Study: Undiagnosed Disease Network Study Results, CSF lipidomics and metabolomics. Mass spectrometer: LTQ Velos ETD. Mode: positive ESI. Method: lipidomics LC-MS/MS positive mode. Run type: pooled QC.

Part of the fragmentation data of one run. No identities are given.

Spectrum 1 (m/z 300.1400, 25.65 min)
mz=283.1626 int=100 | mz=282.2740 int=77 | mz=245.0914 int=54 | mz=242.2167 int=41 |
mz=254.1712 int=35 | mz=243.2052 int=30 | mz=198.9570 int=26 | mz=168.1939 int=18 |
mz=272.1813 int=17 | mz=240.1718 int=16 | mz=137.1097 int=15 | mz=180.0482 int=8 |
mz=114.0348 int=7 | mz=265.2537 int=6

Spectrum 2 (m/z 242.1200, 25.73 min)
mz=182.0482 int=100 | mz=224.2379 int=64 | mz=200.1384 int=30 | mz=183.0675 int=21 |
mz=183.9857 int=19 | mz=196.1741 int=17 | mz=156.1778 int=16 | mz=225.0933 int=14 |
mz=165.1494 int=14 | mz=178.2065 int=10 | mz=86.0847 int=7 | mz=113.0720 int=6 |
mz=186.0799 int=5 | mz=197.0975 int=5

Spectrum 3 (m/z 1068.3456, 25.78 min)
mz=369.0552 int=100 | mz=295.0462 int=73 | mz=281.0875 int=56 | mz=370.0541 int=55 |
mz=221.0742 int=46 | mz=296.1136 int=34 | mz=1051.6147 int=21 | mz=1052.3425 int=16 |
mz=222.1329 int=13 | mz=282.0293 int=13 | mz=1050.7292 int=11 | mz=264.9902 int=9 |
mz=1009.7566 int=8 | mz=443.2997 int=7

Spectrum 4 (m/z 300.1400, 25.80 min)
mz=282.2951 int=100 | mz=283.2404 int=67 | mz=285.2229 int=25 | mz=240.0661 int=23 |
mz=242.1078 int=23 | mz=245.2767 int=19 | mz=239.1046 int=18 | mz=206.2370 int=13 |
mz=264.2100 int=11 | mz=253.2583 int=10 | mz=255.1271 int=10 | mz=199.8737 int=7 |
mz=164.1600 int=6

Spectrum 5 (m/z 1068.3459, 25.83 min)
mz=369.0484 int=100 | mz=295.0174 int=66 | mz=281.0334 int=32 | mz=221.0540 int=25 |
mz=1049.7378 int=20 | mz=1050.8378 int=19 | mz=265.0247 int=9 | mz=1008.7510 int=9 |
mz=248.9753 int=9 | mz=299.0675 int=9 | mz=1009.7387 int=7 | mz=1010.7733 int=6 |
mz=443.1023 int=6 | mz=1032.5583 int=5

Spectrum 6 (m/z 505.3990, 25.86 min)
mz=253.0451 int=100 | mz=487.4523 int=60 | mz=488.3352 int=36 | mz=496.9013 int=28 |
mz=206.1542 int=27 | mz=497.5514 int=25 | mz=469.5025 int=17 | mz=445.3213 int=13 |
mz=267.0571 int=12 | mz=189.1140 int=11 | mz=447.3574 int=10 | mz=416.9352 int=9 |
mz=268.9737 int=9 | mz=188.0969 int=9

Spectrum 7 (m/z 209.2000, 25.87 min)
mz=148.9953 int=100 | mz=191.0530 int=88 | mz=167.0566 int=42 | mz=182.1771 int=25 |
mz=192.1400 int=6 | mz=153.2028 int=6

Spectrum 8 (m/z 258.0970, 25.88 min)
mz=240.0200 int=100 | mz=241.1980 int=87 | mz=198.2130 int=84 | mz=199.9336 int=52 |
mz=201.1803 int=51 | mz=90.0939 int=23 | mz=109.0580 int=20 | mz=226.2236 int=16 |
mz=230.2789 int=16 | mz=190.1053 int=15 | mz=152.0686 int=15 | mz=197.1870 int=12 |
mz=158.1577 int=12 | mz=212.1023 int=11

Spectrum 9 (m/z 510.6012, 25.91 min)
mz=192.0957 int=100 | mz=210.1286 int=70 | mz=163.1168 int=49 | mz=191.0896 int=42 |
mz=193.1017 int=36 | mz=164.1230 int=33 | mz=162.1106 int=9 | mz=133.0840 int=7 |
mz=134.0904 int=5 | mz=211.1336 int=3

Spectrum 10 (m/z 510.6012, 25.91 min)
mz=210.0982 int=100 | mz=492.5722 int=62 | mz=192.0854 int=38 | mz=191.0916 int=18 |
mz=193.0788 int=15 | mz=163.0993 int=13 | mz=211.0548 int=7 | mz=490.8151 int=4 |
mz=164.1108 int=4 | mz=162.0946 int=3 | mz=150.0557 int=3

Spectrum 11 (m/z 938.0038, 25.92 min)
mz=369.3521 int=100 | mz=211.1338 int=65 | mz=164.1246 int=42 | mz=289.2172 int=41 |
mz=587.4416 int=34 | mz=161.1316 int=33 | mz=262.0495 int=32 | mz=483.9651 int=32 |
mz=431.9569 int=32 | mz=894.9877 int=31 | mz=660.5186 int=31 | mz=329.0448 int=31 |
mz=134.8340 int=30 | mz=597.3024 int=29

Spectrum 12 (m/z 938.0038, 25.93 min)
mz=511.5452 int=100 | mz=510.5925 int=17 | mz=879.7835 int=16 | mz=919.7908 int=16 |
mz=878.7332 int=9 | mz=919.1594 int=8 | mz=880.4988 int=7 | mz=859.4779 int=7 |
mz=783.7981 int=6 | mz=685.3976 int=6 | mz=920.9084 int=6 | mz=877.7118 int=4 |
mz=901.5759 int=4 | mz=929.4325 int=4

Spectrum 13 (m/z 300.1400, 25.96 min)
mz=241.0092 int=100 | mz=173.9344 int=82 | mz=245.1749 int=80 | mz=243.2897 int=70 |
mz=282.2331 int=66 | mz=168.0211 int=45 | mz=189.0397 int=38 | mz=272.3232 int=30 |
mz=258.1819 int=30 | mz=201.1076 int=28 | mz=123.1401 int=27 | mz=68.9732 int=20 |
mz=245.9533 int=13 | mz=206.2541 int=7

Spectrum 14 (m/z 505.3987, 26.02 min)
mz=505.4019 int=100 | mz=252.9680 int=74 | mz=449.2001 int=64 | mz=487.4407 int=56 |
mz=496.7977 int=34 | mz=488.3068 int=19 | mz=497.4420 int=15 | mz=269.1224 int=13 |
mz=393.2209 int=13 | mz=447.2190 int=12 | mz=266.8873 int=12 | mz=445.2314 int=11 |
mz=469.1837 int=10 | mz=463.1411 int=8

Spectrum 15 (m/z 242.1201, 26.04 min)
mz=182.1197 int=100 | mz=183.1326 int=31 | mz=224.1649 int=23 | mz=200.2190 int=21 |
mz=196.2055 int=19 | mz=225.2066 int=8 | mz=169.1524 int=6 | mz=185.0543 int=5 |
mz=181.1865 int=5 | mz=207.1621 int=5 | mz=214.2601 int=4

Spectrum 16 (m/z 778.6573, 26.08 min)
mz=743.5038 int=100 | mz=761.5408 int=25 | mz=760.7682 int=15 | mz=731.5279 int=4 |
mz=507.3411 int=3

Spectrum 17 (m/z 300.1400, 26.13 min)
mz=283.1957 int=100 | mz=239.2110 int=22 | mz=254.2670 int=18 | mz=257.2085 int=17 |
mz=106.0875 int=16 | mz=240.0774 int=16 | mz=241.2657 int=14 | mz=189.1359 int=14 |
mz=245.1699 int=14 | mz=264.0928 int=14 | mz=123.1259 int=14 | mz=110.0925 int=8 |
mz=265.2768 int=4

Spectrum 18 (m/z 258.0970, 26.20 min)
mz=240.2352 int=100 | mz=198.2273 int=96 | mz=241.0879 int=86 | mz=183.1414 int=38 |
mz=200.1129 int=36 | mz=198.8795 int=34 | mz=217.0659 int=31 | mz=230.2408 int=30 |
mz=58.9445 int=28 | mz=212.2501 int=27 | mz=216.1344 int=24 | mz=201.1281 int=23 |
mz=219.9995 int=20 | mz=223.1612 int=19

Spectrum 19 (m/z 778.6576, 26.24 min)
mz=743.6132 int=100 | mz=778.6588 int=41 | mz=761.6308 int=28 | mz=760.6531 int=17 |
mz=535.5409 int=6 | mz=731.6248 int=5 | mz=507.4506 int=5

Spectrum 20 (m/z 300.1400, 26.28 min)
mz=282.2981 int=100 | mz=168.0850 int=35 | mz=242.0912 int=34 | mz=240.2176 int=23 |
mz=283.3469 int=21 | mz=244.2858 int=19 | mz=211.2393 int=18 | mz=272.3384 int=15 |
mz=259.1096 int=13

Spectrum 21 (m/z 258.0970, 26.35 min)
mz=241.1793 int=100 | mz=240.2420 int=91 | mz=198.0024 int=67 | mz=215.2486 int=30 |
mz=183.1005 int=27 | mz=198.8457 int=25 | mz=90.0391 int=24 | mz=200.0158 int=20 |
mz=229.2576 int=18 | mz=223.1031 int=18 | mz=202.0757 int=11 | mz=121.0922 int=11 |
mz=196.2510 int=10 | mz=201.1274 int=10

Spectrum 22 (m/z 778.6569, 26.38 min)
mz=184.0733 int=100 | mz=522.5276 int=15 | mz=171.1198 int=13 | mz=507.4406 int=13 |
mz=410.3378 int=10 | mz=555.0991 int=9 | mz=696.7916 int=9 | mz=597.3957 int=7 |
mz=134.1038 int=7 | mz=119.9084 int=7 | mz=396.4408 int=7 | mz=338.1399 int=7 |
mz=395.4446 int=7 | mz=130.1186 int=7

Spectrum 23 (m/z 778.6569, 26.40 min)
mz=743.6819 int=100 | mz=761.6334 int=27 | mz=760.7509 int=15 | mz=743.0134 int=11 |
mz=507.4451 int=10 | mz=731.5862 int=7 | mz=521.5289 int=5 | mz=535.5083 int=4

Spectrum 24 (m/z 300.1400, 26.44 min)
mz=282.1109 int=100 | mz=283.1822 int=42 | mz=239.9646 int=16 | mz=268.2305 int=12 |
mz=106.0953 int=8 | mz=272.3145 int=7 | mz=137.1377 int=6 | mz=283.8825 int=4 |
mz=199.1135 int=4 | mz=167.9327 int=3 | mz=144.1239 int=3 | mz=186.1779 int=3

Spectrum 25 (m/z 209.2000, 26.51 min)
mz=149.0473 int=100 | mz=191.0283 int=85 | mz=167.0438 int=47 | mz=182.2071 int=23 |
mz=139.1057 int=17

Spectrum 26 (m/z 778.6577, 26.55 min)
mz=743.5402 int=100 | mz=761.5469 int=30 | mz=760.5757 int=13 | mz=731.4982 int=4 |
mz=762.4651 int=3

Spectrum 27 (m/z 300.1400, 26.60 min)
mz=282.1671 int=100 | mz=283.2572 int=77 | mz=240.2045 int=26 | mz=241.1354 int=20 |
mz=200.0227 int=15 | mz=168.8511 int=15 | mz=264.2701 int=10 | mz=273.3383 int=8 |
mz=191.1513 int=6

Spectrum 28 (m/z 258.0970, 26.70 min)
mz=240.1581 int=100 | mz=241.0999 int=45 | mz=198.0767 int=24 | mz=109.1082 int=20 |
mz=95.1072 int=19 | mz=175.2168 int=19 | mz=230.2781 int=17 | mz=184.2233 int=15 |
mz=129.0133 int=14 | mz=199.9242 int=13 | mz=187.1664 int=9 | mz=229.0909 int=9 |
mz=147.1035 int=9 | mz=128.1064 int=7

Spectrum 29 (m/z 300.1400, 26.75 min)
mz=282.1065 int=100 | mz=283.2081 int=99 | mz=199.0439 int=52 | mz=239.9893 int=39 |
mz=146.1865 int=36 | mz=186.1992 int=33 | mz=245.2552 int=27 | mz=184.8977 int=18 |
mz=165.0076 int=16 | mz=190.2256 int=12 | mz=253.9551 int=11

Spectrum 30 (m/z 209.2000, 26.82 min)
mz=191.0284 int=100 | mz=149.0109 int=94 | mz=167.0531 int=50 | mz=182.2092 int=27 |
mz=153.1471 int=5 | mz=196.9043 int=3

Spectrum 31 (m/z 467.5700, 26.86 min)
mz=167.0304 int=100 | mz=449.4810 int=34 | mz=421.4828 int=28 | mz=121.0262 int=24 |
mz=120.0372 int=18 | mz=168.0204 int=4

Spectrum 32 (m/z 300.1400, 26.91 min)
mz=206.1501 int=100 | mz=283.3071 int=85 | mz=282.1745 int=64 | mz=240.0689 int=55 |
mz=258.0470 int=49 | mz=254.1792 int=40 | mz=243.2576 int=32 | mz=264.0771 int=31 |
mz=111.9748 int=19 | mz=111.1212 int=19 | mz=270.1899 int=16 | mz=147.0821 int=9

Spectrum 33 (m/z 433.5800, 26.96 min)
mz=133.0681 int=100 | mz=166.0918 int=17 | mz=289.0384 int=16 | mz=275.1655 int=14 |
mz=127.1017 int=11 | mz=141.0903 int=11 | mz=167.0418 int=10 | mz=85.1005 int=7 |
mz=120.0472 int=5 | mz=307.2463 int=4 | mz=293.1613 int=3 | mz=149.0465 int=3

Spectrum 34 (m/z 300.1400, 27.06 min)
mz=283.2459 int=100 | mz=282.2566 int=75 | mz=264.0598 int=48 | mz=127.0256 int=33 |
mz=244.2205 int=13 | mz=256.1589 int=12 | mz=271.3117 int=10 | mz=258.0604 int=9 |
mz=106.0978 int=6

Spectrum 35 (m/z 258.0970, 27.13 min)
mz=240.1650 int=100 | mz=241.0852 int=73 | mz=175.0852 int=47 | mz=170.8495 int=28 |
mz=90.0288 int=24 | mz=109.0600 int=21 | mz=230.2361 int=18 | mz=198.1179 int=18 |
mz=216.2403 int=17 | mz=200.0668 int=17 | mz=101.0691 int=15 | mz=183.1483 int=15 |
mz=190.2272 int=15 | mz=145.0231 int=13

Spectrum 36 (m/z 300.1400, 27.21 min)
mz=283.1019 int=100 | mz=282.2683 int=70 | mz=265.2118 int=63 | mz=220.1742 int=36 |
mz=268.3007 int=27 | mz=255.2895 int=19 | mz=240.2530 int=15 | mz=199.8269 int=15 |
mz=197.1236 int=11 | mz=125.9825 int=10 | mz=242.2889 int=10 | mz=281.1925 int=9 |
mz=170.1967 int=9 | mz=131.1314 int=8

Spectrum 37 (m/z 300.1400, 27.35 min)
mz=282.0736 int=100 | mz=283.0833 int=49 | mz=141.1303 int=36 | mz=265.1774 int=31 |
mz=106.1402 int=25 | mz=142.1595 int=24 | mz=243.0533 int=21 | mz=168.0096 int=21 |
mz=212.1985 int=13 | mz=139.8618 int=12 | mz=268.3317 int=10 | mz=213.2466 int=10 |
mz=129.0241 int=10 | mz=180.0904 int=9

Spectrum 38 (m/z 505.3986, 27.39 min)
mz=252.9413 int=100 | mz=487.4477 int=33 | mz=496.6758 int=22 | mz=445.2104 int=16 |
mz=269.0531 int=15 | mz=447.2588 int=13 | mz=488.3747 int=12 | mz=497.4091 int=12 |
mz=253.8610 int=10 | mz=469.1749 int=10 | mz=267.0516 int=8 | mz=387.2172 int=7 |
mz=384.3069 int=7 | mz=463.2833 int=6

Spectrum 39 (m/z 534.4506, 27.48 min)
mz=516.5025 int=100 | mz=517.4029 int=66 | mz=186.1086 int=47 | mz=474.4104 int=41 |
mz=525.4897 int=39 | mz=282.0946 int=32 | mz=499.4901 int=30 | mz=281.0302 int=24 |
mz=476.2866 int=22 | mz=492.4253 int=22 | mz=256.2437 int=19 | mz=475.3894 int=18 |
mz=493.2840 int=17 | mz=447.4117 int=14

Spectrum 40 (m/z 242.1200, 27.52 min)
mz=182.1780 int=100 | mz=224.2404 int=69 | mz=200.0146 int=55 | mz=225.1157 int=24 |
mz=165.1310 int=21 | mz=156.2056 int=18 | mz=196.0780 int=16 | mz=181.2272 int=16 |
mz=143.1215 int=15 | mz=155.1272 int=14 | mz=183.1581 int=13 | mz=169.1761 int=10 |
mz=138.0624 int=8 | mz=136.1778 int=8

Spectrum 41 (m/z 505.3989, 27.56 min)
mz=252.9625 int=100 | mz=487.4196 int=46 | mz=269.0579 int=29 | mz=496.7355 int=21 |
mz=488.3783 int=20 | mz=445.3515 int=15 | mz=266.9826 int=10 | mz=475.4319 int=7 |
mz=477.4815 int=7 | mz=497.4104 int=6 | mz=435.3177 int=5 | mz=474.6649 int=5 |
mz=321.0237 int=5 | mz=319.1468 int=4

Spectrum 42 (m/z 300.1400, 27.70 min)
mz=283.2467 int=100 | mz=282.2422 int=57 | mz=265.2018 int=41 | mz=240.0577 int=35 |
mz=191.1281 int=24 | mz=258.0034 int=21 | mz=200.0661 int=18 | mz=179.2093 int=16 |
mz=239.1798 int=16 | mz=243.0664 int=15 | mz=258.9704 int=13 | mz=245.2879 int=12 |
mz=240.7267 int=10 | mz=90.0915 int=8

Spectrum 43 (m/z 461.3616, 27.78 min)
mz=289.0656 int=100 | mz=303.0881 int=79 | mz=141.0940 int=73 | mz=155.0571 int=60 |
mz=99.0683 int=43 | mz=307.1261 int=41 | mz=85.0955 int=34 | mz=321.1236 int=31 |
mz=149.0441 int=13 | mz=443.2679 int=7 | mz=83.0565 int=7 | mz=113.1448 int=7 |
mz=167.0358 int=3

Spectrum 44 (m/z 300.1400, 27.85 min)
mz=282.1721 int=100 | mz=283.0852 int=52 | mz=245.1819 int=40 | mz=226.1382 int=26 |
mz=205.9616 int=26 | mz=167.0485 int=24 | mz=111.0102 int=23 | mz=264.2622 int=18 |
mz=156.0863 int=17 | mz=232.1826 int=15 | mz=257.0276 int=14 | mz=240.0840 int=13 |
mz=242.2683 int=12 | mz=219.2119 int=10

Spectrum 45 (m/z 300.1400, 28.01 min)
mz=283.1646 int=100 | mz=240.2166 int=50 | mz=243.0803 int=40 | mz=245.0106 int=30 |
mz=282.1924 int=29 | mz=132.9297 int=21 | mz=258.1823 int=19 | mz=135.1403 int=16 |
mz=189.0852 int=16 | mz=200.0560 int=11 | mz=171.0337 int=10 | mz=284.1145 int=10 |
mz=154.1475 int=8 | mz=204.2325 int=8

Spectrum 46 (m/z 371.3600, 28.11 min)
mz=244.2000 int=100 | mz=245.1793 int=91 | mz=162.2068 int=83 | mz=234.2154 int=72 |
mz=259.2214 int=69 | mz=260.2177 int=65 | mz=289.2507 int=62 | mz=161.1471 int=59 |
mz=136.1159 int=58 | mz=288.2230 int=57 | mz=258.2349 int=57 | mz=261.2126 int=52 |
mz=135.0876 int=50 | mz=204.1697 int=49

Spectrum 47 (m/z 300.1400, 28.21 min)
mz=282.2751 int=100 | mz=283.3463 int=70 | mz=240.1599 int=58 | mz=106.0816 int=34 |
mz=258.0823 int=34 | mz=262.1371 int=31 | mz=244.9271 int=27 | mz=144.1717 int=19 |
mz=179.0138 int=19 | mz=198.2215 int=19 | mz=230.1884 int=18 | mz=283.9856 int=17 |
mz=241.1776 int=17 | mz=111.0984 int=17

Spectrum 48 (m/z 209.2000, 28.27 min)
mz=148.9928 int=100 | mz=191.0067 int=73 | mz=167.1305 int=42 | mz=182.1723 int=21

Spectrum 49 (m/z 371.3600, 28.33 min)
mz=371.3582 int=100 | mz=162.1356 int=2 | mz=244.2139 int=2 | mz=258.2301 int=1 |
mz=147.1171 int=1 | mz=148.1203 int=1 | mz=135.1166 int=1 | mz=260.2452 int=1 |
mz=109.1010 int=1 | mz=136.1198 int=1 | mz=149.1320 int=1 | mz=150.1361 int=1 |
mz=216.1826 int=1 | mz=204.1826 int=1

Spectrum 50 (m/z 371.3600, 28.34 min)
mz=244.2037 int=100 | mz=260.2218 int=68 | mz=258.2266 int=67 | mz=216.1578 int=52 |
mz=259.2043 int=51 | mz=288.2335 int=50 | mz=274.2277 int=46 | mz=243.1662 int=46 |
mz=245.1960 int=41 | mz=162.1159 int=40 | mz=147.0789 int=39 | mz=204.1639 int=38 |
mz=230.1519 int=38 | mz=289.2682 int=38

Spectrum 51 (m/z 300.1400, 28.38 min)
mz=283.2356 int=100 | mz=282.0436 int=73 | mz=215.1085 int=49 | mz=243.2182 int=49 |
mz=244.2260 int=38 | mz=239.9465 int=31 | mz=189.1801 int=26 | mz=218.2552 int=24 |
mz=226.2750 int=21 | mz=245.0751 int=21 | mz=203.1396 int=18 | mz=102.0139 int=17 |
mz=255.3072 int=14 | mz=177.9799 int=14

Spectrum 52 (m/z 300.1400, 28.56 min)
mz=283.3350 int=100 | mz=258.2719 int=45 | mz=282.3037 int=40 | mz=272.2616 int=37 |
mz=240.1069 int=36 | mz=232.1066 int=34 | mz=281.1835 int=31 | mz=202.0677 int=23 |
mz=212.1049 int=19 | mz=265.2063 int=18 | mz=127.0727 int=17 | mz=121.0285 int=17 |
mz=226.2022 int=17 | mz=244.0316 int=15

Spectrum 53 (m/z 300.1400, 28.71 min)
mz=283.2690 int=100 | mz=282.2435 int=79 | mz=113.9336 int=30 | mz=245.2790 int=19 |
mz=241.1747 int=19 | mz=211.0827 int=10 | mz=199.9737 int=10 | mz=199.0663 int=8 |
mz=168.0247 int=7 | mz=240.0798 int=6 | mz=170.1305 int=5 | mz=205.9342 int=5

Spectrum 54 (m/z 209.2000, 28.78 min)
mz=149.0108 int=100 | mz=191.0191 int=82 | mz=167.0416 int=46 | mz=139.1522 int=19

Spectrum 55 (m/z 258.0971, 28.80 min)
mz=241.1595 int=100 | mz=240.1029 int=79 | mz=216.0052 int=44 | mz=198.1043 int=34 |
mz=90.1182 int=26 | mz=199.0484 int=26 | mz=140.1237 int=23 | mz=222.1062 int=20 |
mz=201.1129 int=19 | mz=197.1790 int=14 | mz=214.1968 int=14 | mz=72.0137 int=13 |
mz=160.1917 int=11 | mz=239.2155 int=10

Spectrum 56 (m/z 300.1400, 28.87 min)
mz=282.2240 int=100 | mz=283.1281 int=73 | mz=225.0926 int=52 | mz=232.1219 int=23 |
mz=240.1054 int=22 | mz=200.9880 int=19 | mz=90.9521 int=17 | mz=178.2003 int=16 |
mz=261.9568 int=16 | mz=237.0267 int=11 | mz=242.2779 int=8 | mz=224.1173 int=8 |
mz=241.0464 int=7 | mz=181.8856 int=6

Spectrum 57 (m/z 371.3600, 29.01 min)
mz=371.3583 int=100 | mz=162.1358 int=2 | mz=148.1203 int=1 | mz=244.2134 int=1 |
mz=150.1360 int=1 | mz=147.1172 int=1 | mz=258.2308 int=1 | mz=216.1832 int=1 |
mz=161.1328 int=1 | mz=109.1013 int=1 | mz=260.2462 int=1 | mz=135.1168 int=1 |
mz=176.1510 int=1 | mz=95.0854 int=1

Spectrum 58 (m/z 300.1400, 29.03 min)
mz=283.2922 int=100 | mz=282.3303 int=98 | mz=189.1799 int=52 | mz=244.2663 int=49 |
mz=187.2419 int=48 | mz=240.2697 int=46 | mz=137.1462 int=44 | mz=215.1465 int=43 |
mz=213.1690 int=36 | mz=163.1946 int=34 | mz=188.1929 int=27 | mz=232.0277 int=27 |
mz=135.1269 int=26 | mz=255.2311 int=23

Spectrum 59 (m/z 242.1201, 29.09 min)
mz=182.0373 int=100 | mz=183.1172 int=26 | mz=200.1011 int=22 | mz=224.1099 int=21 |
mz=225.2057 int=20 | mz=196.0974 int=16 | mz=214.2722 int=9 | mz=184.0719 int=9 |
mz=159.1276 int=5 | mz=142.0946 int=5 | mz=88.0895 int=5 | mz=118.8522 int=5

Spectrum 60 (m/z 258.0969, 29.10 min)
mz=161.1111 int=100 | mz=147.1314 int=90 | mz=175.1679 int=89 | mz=201.2234 int=69 |
mz=121.0904 int=56 | mz=241.1954 int=48 | mz=149.1530 int=46 | mz=162.1667 int=44 |
mz=136.1260 int=36 | mz=230.2852 int=35 | mz=95.0994 int=27 | mz=109.1453 int=26 |
mz=173.1526 int=25 | mz=198.1830 int=24

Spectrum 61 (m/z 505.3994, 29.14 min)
mz=497.0100 int=100 | mz=487.3886 int=85 | mz=253.0495 int=44 | mz=488.3425 int=31 |
mz=447.1323 int=17 | mz=445.2316 int=16 | mz=469.2181 int=16 | mz=437.2200 int=14 |
mz=462.4864 int=14 | mz=448.1130 int=13 | mz=498.2343 int=13 | mz=491.2298 int=11 |
mz=474.7551 int=10 | mz=417.1928 int=10

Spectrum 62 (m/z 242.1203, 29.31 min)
mz=182.1549 int=100 | mz=224.2184 int=49 | mz=200.0807 int=37 | mz=183.1363 int=30 |
mz=156.1820 int=16 | mz=169.1630 int=10 | mz=214.0843 int=9 | mz=225.2583 int=8 |
mz=130.1590 int=6 | mz=170.0202 int=5 | mz=188.1091 int=5 | mz=207.1576 int=4 |
mz=166.1256 int=4 | mz=151.8273 int=4

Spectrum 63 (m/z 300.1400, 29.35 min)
mz=282.0506 int=100 | mz=254.3037 int=78 | mz=242.1356 int=43 | mz=288.9533 int=40 |
mz=206.2038 int=34 | mz=272.2142 int=33 | mz=283.3013 int=18 | mz=243.2908 int=14 |
mz=216.0062 int=9 | mz=256.1030 int=8

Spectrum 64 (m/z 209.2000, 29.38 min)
mz=149.0295 int=100 | mz=191.0566 int=94 | mz=167.0419 int=58 | mz=139.0851 int=26

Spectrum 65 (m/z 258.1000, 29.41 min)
mz=240.1393 int=100 | mz=241.2230 int=71 | mz=201.0218 int=33 | mz=197.9649 int=32 |
mz=230.2471 int=26 | mz=199.1198 int=17 | mz=216.0550 int=14 | mz=222.1744 int=13 |
mz=212.1056 int=12 | mz=200.2157 int=12 | mz=109.0797 int=11 | mz=104.0676 int=11 |
mz=171.1530 int=10 | mz=173.1435 int=9

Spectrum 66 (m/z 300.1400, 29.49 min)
mz=283.2785 int=100 | mz=262.1511 int=34 | mz=232.0985 int=33 | mz=118.0231 int=27 |
mz=268.2092 int=22 | mz=245.1643 int=21 | mz=113.1124 int=20 | mz=240.0670 int=19 |
mz=253.2662 int=18 | mz=253.9516 int=7

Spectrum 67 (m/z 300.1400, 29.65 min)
mz=282.2387 int=100 | mz=283.1285 int=47 | mz=268.3365 int=26 | mz=258.8376 int=21 |
mz=171.1875 int=17 | mz=240.0209 int=15 | mz=181.0054 int=12 | mz=256.1209 int=10 |
mz=255.2221 int=7 | mz=200.0739 int=4 | mz=281.1489 int=4

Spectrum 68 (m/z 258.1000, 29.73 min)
mz=239.9892 int=100 | mz=241.0150 int=70 | mz=198.0727 int=58 | mz=173.2245 int=22 |
mz=201.0080 int=22 | mz=197.1491 int=16 | mz=185.2172 int=16 | mz=199.1053 int=14 |
mz=202.2264 int=13 | mz=215.0189 int=12 | mz=182.1398 int=12 | mz=186.1256 int=10 |
mz=230.1976 int=10 | mz=210.0477 int=9

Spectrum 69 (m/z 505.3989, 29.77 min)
mz=505.4064 int=100 | mz=487.4141 int=53 | mz=496.8055 int=37 | mz=488.2740 int=33 |
mz=253.0008 int=30 | mz=447.1466 int=26 | mz=497.4472 int=21 | mz=445.2606 int=19 |
mz=463.3047 int=16 | mz=486.2483 int=11 | mz=460.6635 int=11 | mz=446.3241 int=11 |
mz=437.4965 int=11 | mz=448.0369 int=10

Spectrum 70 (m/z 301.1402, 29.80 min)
mz=301.1375 int=100 | mz=240.2463 int=26 | mz=245.2371 int=10 | mz=227.1137 int=6 |
mz=282.7840 int=5 | mz=298.9844 int=3 | mz=255.1260 int=3 | mz=167.9697 int=3 |
mz=174.0840 int=3 | mz=241.1579 int=2 | mz=168.8087 int=2 | mz=217.0694 int=2 |
mz=185.1597 int=2 | mz=95.0368 int=1

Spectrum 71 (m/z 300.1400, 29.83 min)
mz=283.2646 int=100 | mz=240.1680 int=94 | mz=245.1574 int=93 | mz=282.0563 int=74 |
mz=122.1622 int=29 | mz=244.1099 int=14 | mz=264.0321 int=10 | mz=160.1446 int=10 |
mz=180.1539 int=10 | mz=121.1611 int=7 | mz=225.2843 int=4

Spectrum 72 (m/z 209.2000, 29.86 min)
mz=149.0052 int=100 | mz=191.0134 int=82 | mz=167.0457 int=43 | mz=182.1979 int=23 |
mz=153.1316 int=4

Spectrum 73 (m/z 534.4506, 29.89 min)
mz=534.4483 int=100 | mz=516.4398 int=43 | mz=517.3026 int=38 | mz=525.2977 int=30 |
mz=186.1088 int=29 | mz=476.1993 int=24 | mz=474.1967 int=19 | mz=417.1312 int=16 |
mz=475.3845 int=16 | mz=256.1566 int=15 | mz=477.0623 int=8 | mz=517.9736 int=7 |
mz=513.1644 int=7 | mz=282.0152 int=7

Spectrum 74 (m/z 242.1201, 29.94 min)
mz=182.1667 int=100 | mz=200.1729 int=61 | mz=224.2369 int=50 | mz=225.1822 int=30 |
mz=168.9951 int=19 | mz=183.1284 int=18 | mz=170.1224 int=18 | mz=142.1530 int=16 |
mz=165.1516 int=14 | mz=197.2381 int=12 | mz=143.1787 int=9 | mz=206.0405 int=8 |
mz=200.8516 int=7 | mz=156.1385 int=7

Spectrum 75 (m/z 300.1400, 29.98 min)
mz=282.1638 int=100 | mz=206.2203 int=36 | mz=283.1266 int=31 | mz=259.0396 int=26 |
mz=272.0686 int=26 | mz=255.2113 int=23 | mz=240.0919 int=17 | mz=268.3008 int=16 |
mz=171.0490 int=16 | mz=257.1325 int=16 | mz=225.2780 int=14 | mz=244.0567 int=12 |
mz=232.2056 int=11 | mz=106.1259 int=10

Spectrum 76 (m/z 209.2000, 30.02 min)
mz=148.9529 int=100 | mz=190.9821 int=93 | mz=167.0148 int=48 | mz=182.2210 int=24 |
mz=139.0913 int=20 | mz=153.1367 int=6

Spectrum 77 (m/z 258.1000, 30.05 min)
mz=240.2325 int=100 | mz=241.2349 int=100 | mz=201.0610 int=36 | mz=215.8239 int=30 |
mz=198.0899 int=28 | mz=197.1599 int=22 | mz=217.0626 int=20 | mz=243.2293 int=16 |
mz=199.0011 int=15 | mz=218.0625 int=15 | mz=229.2533 int=13 | mz=186.1396 int=12 |
mz=201.9847 int=12 | mz=158.0082 int=12

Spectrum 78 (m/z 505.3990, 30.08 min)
mz=497.1182 int=100 | mz=487.4720 int=82 | mz=253.0963 int=51 | mz=445.1977 int=50 |
mz=488.3238 int=46 | mz=447.2620 int=42 | mz=496.3050 int=35 | mz=437.2300 int=28 |
mz=469.2448 int=26 | mz=388.2437 int=20 | mz=387.3315 int=18 | mz=420.2746 int=17 |
mz=448.0517 int=15 | mz=463.3085 int=14

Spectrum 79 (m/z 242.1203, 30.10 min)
mz=182.0846 int=100 | mz=224.0805 int=46 | mz=183.1092 int=34 | mz=200.1404 int=32 |
mz=225.1806 int=31 | mz=184.1888 int=26 | mz=196.2517 int=21 | mz=165.0391 int=16 |
mz=156.1100 int=11 | mz=214.1187 int=9 | mz=87.8992 int=7 | mz=197.2536 int=7 |
mz=140.0291 int=4 | mz=201.0537 int=4

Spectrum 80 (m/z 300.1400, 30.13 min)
mz=300.1404 int=100 | mz=283.2435 int=60 | mz=282.2097 int=25 | mz=240.1794 int=24 |
mz=172.0938 int=17 | mz=106.0775 int=12 | mz=226.2749 int=11 | mz=241.1155 int=7 |
mz=242.0692 int=6

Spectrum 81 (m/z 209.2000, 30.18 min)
mz=148.9610 int=100 | mz=191.0194 int=91 | mz=166.9880 int=51 | mz=182.1245 int=27 |
mz=139.0695 int=22 | mz=100.0876 int=6 | mz=153.1825 int=5

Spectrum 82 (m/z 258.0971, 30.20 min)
mz=240.1065 int=100 | mz=241.1660 int=75 | mz=198.0361 int=53 | mz=198.9781 int=22 |
mz=201.2231 int=14 | mz=199.9745 int=13 | mz=223.2202 int=13 | mz=90.0742 int=13 |
mz=233.9291 int=11 | mz=186.1985 int=11 | mz=215.0043 int=11 | mz=184.0206 int=10 |
mz=228.2551 int=9 | mz=239.2614 int=9

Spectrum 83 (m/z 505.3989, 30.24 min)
mz=497.1143 int=100 | mz=252.9725 int=60 | mz=488.4229 int=40 | mz=487.5847 int=39 |
mz=447.2266 int=35 | mz=445.1326 int=34 | mz=486.7777 int=30 | mz=469.2469 int=29 |
mz=470.4014 int=23 | mz=463.2418 int=15 | mz=388.8991 int=15 | mz=472.2372 int=14 |
mz=387.2950 int=14 | mz=496.0033 int=13

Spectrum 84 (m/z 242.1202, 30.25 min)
mz=182.1203 int=100 | mz=224.2119 int=25 | mz=200.0750 int=23 | mz=196.1377 int=22 |
mz=224.9562 int=9 | mz=214.0013 int=7 | mz=169.9650 int=6 | mz=165.8797 int=5 |
mz=201.0537 int=5 | mz=142.1816 int=5 | mz=164.9971 int=5 | mz=204.0240 int=4 |
mz=138.1452 int=4 | mz=206.2184 int=3

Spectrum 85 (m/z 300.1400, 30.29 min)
mz=282.2285 int=100 | mz=283.3336 int=100 | mz=270.0287 int=67 | mz=223.0077 int=42 |
mz=272.3155 int=40 | mz=165.1532 int=25 | mz=259.1250 int=25 | mz=210.1083 int=24 |
mz=188.9637 int=13 | mz=184.0974 int=11 | mz=124.0164 int=8

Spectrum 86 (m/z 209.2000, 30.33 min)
mz=149.0170 int=100 | mz=190.9468 int=85 | mz=167.0866 int=46 | mz=182.1617 int=28 |
mz=139.1533 int=22 | mz=100.0770 int=9 | mz=153.0793 int=6 | mz=166.1730 int=6 |
mz=181.1077 int=3

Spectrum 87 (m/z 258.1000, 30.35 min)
mz=241.0931 int=100 | mz=240.2381 int=61 | mz=198.1310 int=53 | mz=199.0123 int=40 |
mz=216.1257 int=36 | mz=183.1671 int=27 | mz=215.0991 int=24 | mz=190.1687 int=23 |
mz=230.2133 int=22 | mz=201.1782 int=22 | mz=184.1950 int=19 | mz=106.0827 int=19 |
mz=185.9240 int=19 | mz=90.1221 int=18

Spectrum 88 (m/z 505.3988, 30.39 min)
mz=487.3795 int=100 | mz=488.3677 int=79 | mz=496.8122 int=75 | mz=446.6777 int=61 |
mz=253.0631 int=55 | mz=445.2920 int=33 | mz=387.1202 int=31 | mz=447.3259 int=29 |
mz=463.2991 int=27 | mz=469.2366 int=26 | mz=497.4451 int=23 | mz=448.1760 int=16 |
mz=329.1009 int=14 | mz=461.2888 int=14

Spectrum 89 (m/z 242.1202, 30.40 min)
mz=182.2207 int=100 | mz=200.1319 int=39 | mz=225.2144 int=33 | mz=224.1406 int=24 |
mz=214.1033 int=13 | mz=179.1072 int=8 | mz=169.1862 int=7 | mz=196.1720 int=5 |
mz=142.1704 int=5 | mz=199.1118 int=4 | mz=123.1332 int=4 | mz=166.1047 int=3 |
mz=198.0551 int=3 | mz=206.1850 int=3

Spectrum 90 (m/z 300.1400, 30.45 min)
mz=283.3224 int=100 | mz=282.3492 int=76 | mz=241.1812 int=41 | mz=199.1042 int=21 |
mz=264.0328 int=10

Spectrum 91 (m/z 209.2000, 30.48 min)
mz=148.9850 int=100 | mz=191.0289 int=88 | mz=167.0246 int=48 | mz=139.1199 int=19 |
mz=153.1904 int=4 | mz=166.1840 int=4 | mz=100.1353 int=4
